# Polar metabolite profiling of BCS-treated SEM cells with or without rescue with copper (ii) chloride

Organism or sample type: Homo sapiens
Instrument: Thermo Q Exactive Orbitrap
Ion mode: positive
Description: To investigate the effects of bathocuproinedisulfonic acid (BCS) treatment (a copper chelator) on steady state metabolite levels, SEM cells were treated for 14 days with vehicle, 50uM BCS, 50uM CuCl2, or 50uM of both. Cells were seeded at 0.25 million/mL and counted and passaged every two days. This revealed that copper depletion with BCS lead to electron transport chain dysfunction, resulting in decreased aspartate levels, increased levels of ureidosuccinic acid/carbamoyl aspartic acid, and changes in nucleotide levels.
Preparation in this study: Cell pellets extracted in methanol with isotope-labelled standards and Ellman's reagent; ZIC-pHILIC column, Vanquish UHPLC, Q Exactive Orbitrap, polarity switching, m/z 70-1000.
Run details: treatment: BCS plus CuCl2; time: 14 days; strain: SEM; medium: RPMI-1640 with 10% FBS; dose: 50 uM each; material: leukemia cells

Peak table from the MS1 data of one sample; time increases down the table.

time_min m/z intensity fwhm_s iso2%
1.85 378.967 5.3e5 12 -
1.85 338.341 5.2e5 12 -
1.85 866.033 5.2e5 6 -
1.85 89.953 4.7e5 7 -
1.85 90.290 4.5e5 15 -
1.85 764.551 3.9e5 7 -
1.85 82.955 3.7e5 9 -
1.85 477.084 3.6e5 9 -
1.85 81.170 2.8e5 6 -
1.85 92.956 2.7e5 10 -
1.85 87.062 2.7e5 7 -
1.85 90.401 2.4e5 7 -
1.85 690.504 2.3e5 7 -
1.87 754.529 6.5e5 16 -
1.87 824.610 5.8e5 13 -
1.87 81.393 5.6e5 13 -
1.87 84.731 5.5e5 13 -
1.87 86.951 5.4e5 7 -
1.87 778.530 5.4e5 9 -
1.87 818.565 4.1e5 12 -
1.87 81.618 4.0e5 10 -
1.87 87.286 4.0e5 10 -
1.87 392.253 3.7e5 9 -
1.87 84.283 3.5e5 10 -
1.87 826.625 3.3e5 15 -
1.87 427.006 3.1e5 9 -
1.87 818.637 3.0e5 22 -
1.87 866.654 3.0e5 15 -
1.87 79.840 2.9e5 6 -
1.87 85.842 2.9e5 6 -
1.87 87.846 2.8e5 9 -
1.87 90.514 2.8e5 10 -
1.87 89.729 2.6e5 7 -
1.90 477.378 6.4e5 16 -
1.90 421.316 6.0e5 12 -
1.90 864.635 5.9e5 16 -
1.90 676.448 5.2e5 9 -
1.90 824.645 5.2e5 19 -
1.90 78.173 5.1e5 7 -
1.90 87.509 4.6e5 13 -
